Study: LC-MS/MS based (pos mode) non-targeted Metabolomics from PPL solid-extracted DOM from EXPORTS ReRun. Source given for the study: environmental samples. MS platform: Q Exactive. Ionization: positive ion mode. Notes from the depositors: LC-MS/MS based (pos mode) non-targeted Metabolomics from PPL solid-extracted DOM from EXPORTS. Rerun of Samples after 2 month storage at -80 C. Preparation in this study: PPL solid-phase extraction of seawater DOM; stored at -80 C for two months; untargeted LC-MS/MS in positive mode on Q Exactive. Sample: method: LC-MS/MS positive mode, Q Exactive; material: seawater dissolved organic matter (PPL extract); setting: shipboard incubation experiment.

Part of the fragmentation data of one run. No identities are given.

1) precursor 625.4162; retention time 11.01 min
strong (>30%): 74.0970 183.1623 185.1592
medium (5-30%): 147.1857
weak (<5%): 54.0681 57.0705 72.9869 75.1003 136.1598 211.0675 303.3280 517.4855 606.5154

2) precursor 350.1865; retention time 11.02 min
strong (>30%): 74.0970 132.0551
medium (5-30%): 80.9483 96.0785
weak (<5%): 57.0768 90.1073 155.1507 281.9176 303.3148

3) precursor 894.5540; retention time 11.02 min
strong (>30%): 74.0970 183.1622 185.1597
medium (5-30%): 147.1849 174.9492 292.2298 294.2257 401.2924 403.2910 405.2901 517.4962
weak (<5%): 89.0183 99.0077

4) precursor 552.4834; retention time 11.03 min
strong (>30%): 74.0970
medium (5-30%): 57.0705 140.0494 217.8623 217.8894 303.3305
weak (<5%): 146.9227 152.9697

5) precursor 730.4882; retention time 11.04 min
strong (>30%): 74.0970 183.1622
medium (5-30%): 147.1855 185.1594
weak (<5%): 57.0707 217.9363 217.9630 292.2286 294.2261 303.3439 401.2939 403.2912

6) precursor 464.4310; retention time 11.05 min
strong (>30%): 74.0970
medium (5-30%): 57.0707
weak (<5%): 163.8950 191.8136 303.3312

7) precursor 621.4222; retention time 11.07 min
strong (>30%): 74.0970 183.1622
medium (5-30%): 147.1856 185.1593
weak (<5%): 57.0707

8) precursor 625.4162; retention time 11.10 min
strong (>30%): 74.0970 185.1590
medium (5-30%): 147.1856 183.1619 217.8364
weak (<5%): 57.0705 75.1002 162.8650 208.9858 246.3072 414.2354 462.9107 598.5995

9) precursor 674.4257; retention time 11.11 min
strong (>30%): 74.0970 183.1622
medium (5-30%): 147.1856 185.1590 303.3297
weak (<5%): 73.0509 217.1306 217.1552 629.4199 639.7130

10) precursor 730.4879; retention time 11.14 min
strong (>30%): 74.0970 183.1622
medium (5-30%): 147.1856 185.1592 292.2291
weak (<5%): 57.0707 184.1664 217.9299 217.9550 221.7431 294.2248 303.3141 401.2944 403.2888

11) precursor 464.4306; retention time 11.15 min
strong (>30%): 74.0970
medium (5-30%): 57.0706 218.1067
weak (<5%): 211.2455 308.8184

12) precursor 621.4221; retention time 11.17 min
strong (>30%): 74.0970 183.1622
medium (5-30%): 147.1853 185.1592 217.7990
weak (<5%): 57.0707 75.1002 183.1233 184.1662 303.3176
